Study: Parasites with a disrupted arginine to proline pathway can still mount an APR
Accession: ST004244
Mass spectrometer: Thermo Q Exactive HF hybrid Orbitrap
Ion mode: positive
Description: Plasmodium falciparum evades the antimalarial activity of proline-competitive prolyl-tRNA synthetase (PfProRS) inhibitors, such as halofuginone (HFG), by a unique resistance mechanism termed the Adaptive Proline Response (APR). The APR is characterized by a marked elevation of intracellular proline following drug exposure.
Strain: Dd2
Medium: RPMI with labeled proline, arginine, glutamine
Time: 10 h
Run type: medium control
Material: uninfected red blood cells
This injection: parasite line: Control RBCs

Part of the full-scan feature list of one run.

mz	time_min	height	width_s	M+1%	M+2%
196.170	4.36	2.4e6	3	-	-
114.091	4.36	8.1e5	2	-	-
177.043	4.37	5.9e5	3	-	-
102.128	4.38	4.4e5	3	-	-
130.159	4.38	1.2e6	4	-	-
114.091	4.38	7.5e5	3	-	-
158.027	4.39	1.5e6	6	-	-
650.181	4.39	3.5e6	4	39	8
196.170	4.39	2.4e6	2	-	-
703.184	4.39	1.8e6	4	35	25
198.185	4.39	3.5e6	2	-	-
139.050	4.39	4.9e5	3	-	-
217.104	4.40	5.3e5	10	-	-
179.041	4.41	5.8e5	22	-	-
202.216	4.41	4.6e5	4	-	-
100.076	4.41	2.7e6	1	-	-
196.169	4.41	2.5e6	2	-	-
177.043	4.41	5.7e5	3	-	-
195.123	4.42	3.7e6	11	10	1
100.076	4.43	2.7e6	1	-	-
198.185	4.43	3.6e6	2	-	-
196.170	4.43	2.5e6	1	-	-
158.027	4.43	1.6e6	2	-	-
114.091	4.43	6.7e5	1	-	-
195.088	4.43	6.3e5	1	-	-
202.216	4.45	5.5e5	5	-	-
102.128	4.45	4.3e5	4	-	-
198.185	4.45	3.6e6	3	-	-
196.170	4.45	2.5e6	3	-	-
114.091	4.45	6.6e5	4	-	-
177.043	4.45	6.2e5	1	-	-
125.091	4.46	9.4e5	1	-	-
130.159	4.47	1.6e6	6	-	-
118.065	4.48	7.8e5	11	-	-
158.027	4.48	1.9e6	3	-	-
216.085	4.48	1.1e6	14	12	-
141.000	4.49	7.5e5	3	-	-
130.159	4.50	1.9e6	1	-	-
177.043	4.50	4.6e5	3	-	-
196.170	4.50	2.5e6	4	-	-
114.091	4.51	6.1e5	3	-	-
100.076	4.52	2.6e6	3	-	-
102.128	4.52	4.3e5	3	-	-
74.096	4.53	4.2e5	4	-	-
118.065	4.53	8.3e5	4	-	-
100.076	4.54	2.7e6	2	-	-
202.216	4.54	6.2e5	2	-	-
198.185	4.55	3.6e6	3	-	-
100.076	4.56	2.5e6	1	-	-
216.085	4.56	1.2e6	5	-	-
118.065	4.56	8.7e5	2	-	-
198.185	4.57	3.5e6	3	-	-
196.170	4.57	2.4e6	4	-	-
100.076	4.57	2.8e6	2	-	-
195.088	4.57	5.9e5	5	-	-
118.065	4.59	9.3e5	2	-	-
158.027	4.60	2.1e6	3	-	-
216.085	4.60	1.3e6	4	-	-
202.217	4.60	7.2e5	3	-	-
130.159	4.60	2.6e6	3	-	-
125.090	4.61	1.0e6	1	-	-
186.217	4.61	4.1e5	7	-	-
198.185	4.62	3.5e6	1	-	-
196.170	4.62	2.5e6	1	-	-
114.091	4.62	4.8e5	13	-	-
125.090	4.63	8.4e5	1	-	-
141.000	4.63	7.9e5	7	-	-
186.218	4.63	5.0e5	2	-	-
139.050	4.64	4.6e5	1	-	-
198.185	4.64	3.5e6	1	-	-
158.027	4.64	2.5e6	4	-	-
118.065	4.64	9.6e5	3	-	-
141.000	4.65	7.9e5	2	-	-
74.096	4.65	4.3e5	7	-	-
202.216	4.66	1.0e6	1	-	-
550.628	4.67	8.9e5	3	39	10
118.065	4.67	9.3e5	1	-	-
198.185	4.68	3.5e6	2	-	-
177.043	4.68	4.8e5	6	-	-
130.159	4.68	3.6e6	1	-	-
102.128	4.68	4.6e5	17	-	-
141.000	4.69	9.7e5	3	-	-
198.185	4.70	3.4e6	3	-	-
139.050	4.71	2.6e6	7	-	-
141.000	4.71	8.0e5	3	-	-
202.216	4.72	1.2e6	4	-	-
182.081	4.73	8.1e5	1	-	-
198.185	4.74	3.5e6	2	-	-
186.218	4.75	7.4e5	2	12	-
158.027	4.76	1.8e6	2	-	-
244.263	4.76	1.2e6	9	-	-
118.065	4.76	9.2e5	4	-	-
196.170	4.77	2.5e6	3	-	-
202.217	4.77	1.3e6	2	-	-
139.050	4.78	9.0e5	2	-	-
182.081	4.78	3.1e6	4	9	-
202.216	4.78	1.6e6	3	-	-
326.377	4.78	8.2e5	3	25	-
141.000	4.78	7.4e5	2	-	-
196.170	4.79	2.3e6	6	-	-
198.185	4.79	3.4e6	2	-	-
100.076	4.79	2.5e6	6	-	-
242.284	4.79	1.1e6	3	17	-
158.027	4.80	2.5e6	2	-	-
186.217	4.80	7.1e5	6	-	-
298.346	4.80	1.2e6	2	19	-
168.065	4.81	6.4e5	2	-	-
158.027	4.82	2.3e6	1	-	-
216.085	4.82	1.4e6	9	-	-
91.053	4.82	8.4e5	1	-	-
83.081	4.83	1.8e6	2	-	-
91.054	4.83	1.6e6	2	-	-
83.082	4.83	1.4e6	2	-	-
366.291	4.83	1.1e6	2	25	36
304.284	4.83	6.7e5	8	-	-
270.315	4.83	6.6e5	3	19	-
83.332	4.83	4.3e5	2	-	-
186.217	4.83	7.8e5	3	-	-
256.299	4.83	4.2e5	6	-	-
158.027	4.84	2.3e6	3	-	-
141.000	4.84	1.0e6	9	-	-
118.065	4.84	8.5e5	3	17	-
91.054	4.85	2.6e6	2	8	-
76.325	4.85	6.4e5	2	-	-
338.260	4.85	1.4e6	3	26	36
348.325	4.85	9.7e5	3	-	-
76.074	4.85	2.8e6	2	-	-
150.055	4.85	2.8e6	2	-	-
76.073	4.85	2.0e6	1	-	-
91.053	4.85	7.2e5	2	-	-
76.324	4.85	4.4e5	3	-	-
374.341	4.86	3.4e6	3	28	-
328.320	4.86	2.8e6	2	18	13
76.074	4.86	1.9e6	3	-	-
711.069	4.86	1.1e6	25	-	-
258.279	4.86	4.9e5	4	24	-
358.331	4.86	4.3e5	14	-	-
287.043	4.86	4.2e5	35	-	-
288.284	4.86	4.0e5	2	-	-
320.294	4.87	1.6e6	3	25	-
118.065	4.87	9.5e5	7	-	-
202.216	4.87	2.4e6	4	14	-
276.268	4.87	8.0e5	3	28	-
501.054	4.87	6.4e5	25	-	-
314.305	4.88	2.1e6	3	17	-
242.284	4.88	1.1e6	4	-	-
285.046	4.88	7.0e5	35	-	-
302.284	4.88	6.4e5	2	23	-
179.040	4.88	5.8e5	33	-	-
499.057	4.88	8.2e5	35	-	-
393.050	4.88	4.6e5	35	-	-
228.268	4.88	1.1e6	4	20	-
376.357	4.88	7.2e5	3	32	-
497.060	4.88	7.0e5	23	-	-
330.300	4.89	1.6e6	16	22	-
239.149	4.89	1.3e6	8	13	-
286.274	4.89	5.6e5	15	-	-
80.948	4.89	4.3e5	22	-	-
200.237	4.89	4.2e5	3	-	-
244.263	4.89	2.3e6	6	20	-
272.294	4.89	8.5e5	4	-	-
158.027	4.90	1.9e6	1	-	-
158.027	4.91	2.0e6	1	-	-
198.185	4.92	3.3e6	2	-	-
169.069	4.92	1.3e6	3	-	-
177.043	4.92	6.7e5	18	-	-
108.081	4.93	4.1e5	29	11	-
102.128	4.93	6.3e5	4	-	-
284.331	4.93	4.1e5	7	-	-
146.980	4.94	4.9e5	13	-	-
214.093	4.94	4.0e5	1	-	-
198.185	4.94	3.2e6	2	-	-
158.027	4.94	2.0e6	5	-	-
216.085	4.94	1.1e6	2	-	-
187.144	4.95	9.8e5	6	-	-
182.190	4.95	5.1e5	8	17	-
141.000	4.95	7.1e5	2	-	-
151.058	4.97	1.0e6	7	-	-
145.097	4.97	4.4e5	9	-	-
144.982	4.98	1.5e6	7	5	48
102.128	4.98	6.1e5	2	-	-
74.096	4.98	6.1e5	8	-	-
158.096	4.98	4.3e5	1	13	-
198.097	4.98	4.7e5	2	-	-
198.185	4.99	3.2e6	3	-	-
97.028	4.99	4.4e5	5	-	-
216.085	4.99	1.0e6	3	-	-
141.000	4.99	7.1e5	6	-	-
169.069	5.00	1.1e6	4	-	-
143.118	5.00	4.9e5	2	-	-
74.096	5.00	4.4e5	1	-	-
165.113	5.01	5.8e5	2	-	-
198.097	5.02	8.1e5	2	-	-
158.027	5.02	1.7e6	2	6	-
143.118	5.03	8.4e5	2	-	-
122.097	5.03	5.0e5	1	-	-
198.185	5.04	2.9e6	3	-	-
138.049	5.04	8.0e5	4	-	-
446.053	5.05	1.2e6	25	-	-
179.040	5.05	6.3e5	4	-	-
74.096	5.05	5.7e5	4	-	-
143.118	5.06	1.1e6	2	-	-
158.027	5.06	2.0e6	1	-	-
216.085	5.06	1.2e6	3	-	-
180.087	5.06	4.1e5	5	7	-
198.097	5.07	8.4e5	9	-	-
150.055	5.07	1.5e6	2	-	-
102.128	5.07	7.0e5	4	7	-
130.159	5.07	5.6e5	5	-	-
97.028	5.07	5.5e5	5	-	-
85.028	5.07	4.2e5	14	6	-
179.040	5.09	7.1e5	3	-	-
187.225	5.09	6.3e5	3	-	-
97.028	5.09	5.6e5	3	-	-
709.072	5.09	5.3e5	24	-	-
198.185	5.09	2.8e6	5	-	-
122.097	5.10	6.2e5	4	-	-
180.087	5.11	4.1e5	6	-	-
713.066	5.12	1.2e6	38	-	-
165.113	5.12	9.7e5	8	-	-
448.050	5.12	7.6e5	25	-	-
442.059	5.12	4.1e5	23	-	-
283.049	5.12	4.0e5	24	-	-
196.170	5.12	2.1e6	5	-	-
143.118	5.12	1.6e6	8	8	-
336.052	5.12	9.8e5	25	-	-
150.055	5.12	6.7e5	1	-	-
342.044	5.12	6.3e5	25	-	-
717.060	5.12	6.0e5	23	-	-
97.028	5.12	5.5e5	1	-	-
122.097	5.13	7.0e5	7	-	-
338.050	5.14	1.9e6	25	-	-
340.047	5.14	1.5e6	24	-	-
444.056	5.14	1.0e6	36	-	-
715.063	5.14	9.7e5	42	-	-
179.040	5.14	6.7e5	7	-	-
177.043	5.14	6.6e5	13	-	-
150.055	5.14	5.7e5	5	-	-
391.053	5.14	5.0e5	32	-	-
441.239	5.15	5.5e5	4	27	-
187.060	5.15	4.4e5	19	-	-
742.537	5.18	2.3e6	2	44	11
740.522	5.18	7.5e5	3	48	-
738.506	5.18	6.7e5	2	41	-
714.506	5.19	2.6e6	3	43	-
165.113	5.19	1.0e6	7	9	-
720.554	5.19	5.9e5	4	55	-
697.479	5.19	5.0e5	3	50	-
718.537	5.19	2.2e6	4	43	-
716.522	5.19	1.3e6	3	46	-
393.239	5.19	5.6e5	4	21	-
125.090	5.20	4.1e5	23	-	-
692.522	5.20	3.4e6	4	42	9
577.519	5.21	3.1e6	4	42	8
202.071	5.21	1.2e6	3	10	-
601.519	5.21	1.1e6	4	44	-
625.518	5.21	8.3e5	3	40	-
137.046	5.21	8.3e5	2	-	-
156.065	5.21	6.8e5	3	8	-
101.071	5.21	5.1e5	24	-	-
261.037	5.21	4.9e5	2	-	-
673.479	5.21	4.7e5	4	44	-
205.071	5.21	4.3e5	3	-	-
603.534	5.22	2.3e6	4	42	-
599.503	5.22	2.0e6	4	44	-
449.148	5.22	6.7e5	3	20	-
605.551	5.22	6.6e5	4	47	11
466.175	5.23	4.8e5	3	-	-
74.096	5.23	8.3e5	11	-	-
268.104	5.23	7.3e5	4	14	-
669.179	5.23	4.5e5	17	-	-
111.044	5.24	5.7e5	2	-	-
158.027	5.25	1.7e6	3	-	-
137.046	5.26	1.2e6	2	-	-
74.096	5.26	1.2e6	1	-	-
157.024	5.26	5.1e5	5	-	-
168.065	5.26	8.1e5	1	-	-
123.044	5.26	5.8e5	2	-	-
196.170	5.27	2.5e6	8	-	-
300.201	5.27	7.9e5	6	14	-
102.128	5.27	6.1e5	5	-	-
283.175	5.27	5.4e5	6	15	-
505.389	5.27	4.4e5	3	46	-
100.076	5.28	2.8e6	13	-	-
157.049	5.28	4.8e5	4	-	-
188.063	5.28	4.6e5	4	-	-
198.185	5.30	3.7e6	6	-	-
123.044	5.30	6.5e5	9	-	-
463.319	5.30	4.6e5	4	28	-
95.049	5.30	4.0e5	10	-	-
97.028	5.30	2.0e6	11	6	-
186.222	5.30	1.9e6	18	-	-
616.175	5.30	1.2e6	17	40	-
195.088	5.30	8.6e5	4	-	-
145.049	5.30	8.3e5	1	-	-
139.039	5.30	6.9e5	5	-	-
102.128	5.30	6.9e5	2	9	-
109.028	5.30	4.6e5	7	8	-
81.033	5.30	4.3e5	5	-	-
196.170	5.31	2.7e6	2	-	-
157.049	5.31	6.1e5	2	-	-
205.071	5.32	2.6e6	5	-	-
102.128	5.33	6.8e5	5	-	-
196.170	5.33	2.7e6	2	-	-
141.054	5.33	1.7e6	4	-	-
111.044	5.33	1.4e6	11	-	-
145.049	5.33	8.6e5	7	-	-
139.039	5.33	7.2e5	4	-	-
127.039	5.33	7.2e5	12	-	-
81.033	5.33	4.6e5	6	-	-
151.039	5.33	4.0e5	10	-	-
205.071	5.34	2.7e6	7	10	-
195.088	5.34	9.5e5	3	-	-
198.185	5.35	3.9e6	3	-	-
172.133	5.35	7.8e5	8	-	-
137.046	5.35	1.4e6	9	-	-
227.175	5.36	2.0e6	3	14	-
250.987	5.36	1.5e6	9	-	-
286.149	5.36	1.7e6	11	-	-
216.085	5.36	1.1e6	19	-	-
118.065	5.36	8.5e5	32	-	-
100.076	5.37	2.9e6	1	-	-
157.049	5.37	6.8e5	4	-	-
141.055	5.39	1.3e6	3	-	-
196.170	5.39	2.8e6	3	-	-
195.088	5.39	1.1e6	2	-	-
165.113	5.39	4.9e5	3	-	-
74.096	5.40	1.7e6	17	5	-
168.065	5.40	6.1e5	2	-	-
98.512	5.40	7.0e5	1	-	-
172.956	5.40	6.2e5	1	-	-
182.985	5.40	5.8e5	1	-	-
141.959	5.40	4.8e5	1	-	-
110.020	5.40	4.3e5	1	-	-
527.403	5.41	5.3e5	4	19	-
210.097	5.42	4.7e5	8	-	-
100.076	5.43	3.2e6	4	-	-
195.088	5.43	1.0e6	3	11	-
197.173	5.43	4.2e5	35	8	-
223.081	5.43	2.9e6	4	-	-
228.108	5.43	1.4e6	7	9	-
279.093	5.43	1.4e6	88	-	-
102.128	5.43	6.9e5	3	-	-
165.113	5.43	4.9e5	8	-	-
204.087	5.44	4.0e5	2	-	-
158.027	5.45	2.1e6	12	-	-
141.054	5.45	6.3e5	1	-	-
137.046	5.45	5.2e5	2	-	-
100.076	5.45	3.3e6	3	-	-
193.071	5.45	5.5e5	7	-	-
196.170	5.47	2.9e6	3	-	-
250.987	5.47	1.8e6	6	3	-
80.948	5.47	4.0e5	16	-	-
172.133	5.47	1.0e6	12	-	-
233.063	5.47	8.6e5	6	7	-
236.114	5.47	5.3e5	42	-	-
100.076	5.47	3.2e6	3	-	-
102.128	5.47	6.4e5	4	-	-
199.189	5.48	5.6e5	61	8	-
196.170	5.49	3.1e6	1	-	-
195.088	5.49	1.1e6	3	-	-
296.045	5.49	6.9e5	8	5	-
158.027	5.49	2.1e6	7	-	-
216.085	5.49	1.2e6	10	-	-
141.000	5.49	7.5e5	23	-	-
199.189	5.51	5.9e5	5	-	-
102.128	5.53	6.1e5	7	-	-
168.065	5.53	5.2e5	8	-	-
100.076	5.53	3.0e6	3	-	-
196.170	5.54	2.9e6	2	-	-
774.541	5.54	2.7e6	3	46	-
182.985	5.55	9.4e5	1	-	-
124.087	5.55	3.2e6	2	-	-
196.170	5.55	2.6e6	2	-	-
100.076	5.55	2.3e6	2	-	-
141.959	5.55	8.2e5	1	-	-
172.956	5.55	7.5e5	1	-	-
98.512	5.55	7.2e5	1	-	-
110.020	5.55	5.5e5	1	-	-
138.055	5.56	9.8e5	3	-	-
83.616	5.57	5.5e5	4	-	-
83.617	5.58	5.3e5	2	-	-
141.000	5.58	5.3e5	2	-	-
186.076	5.58	1.9e6	2	-	-
138.055	5.58	1.4e6	1	-	-
186.222	5.58	5.2e5	7	-	-
172.956	5.58	4.2e5	1	-	-
74.096	5.58	8.7e5	2	-	-
100.076	5.59	2.2e6	1	-	-
196.170	5.59	2.4e6	1	-	-
186.076	5.60	2.8e6	1	-	-
790.537	5.60	1.3e6	3	46	-
244.079	5.60	1.2e6	2	-	-
738.542	5.60	6.8e5	3	49	-
788.521	5.60	5.7e5	4	52	-
138.055	5.60	2.0e6	1	-	-
792.552	5.60	1.3e6	4	-	-
222.097	5.61	1.0e6	2	-	-
168.065	5.61	9.0e5	4	11	-
198.185	5.61	3.2e6	2	-	-
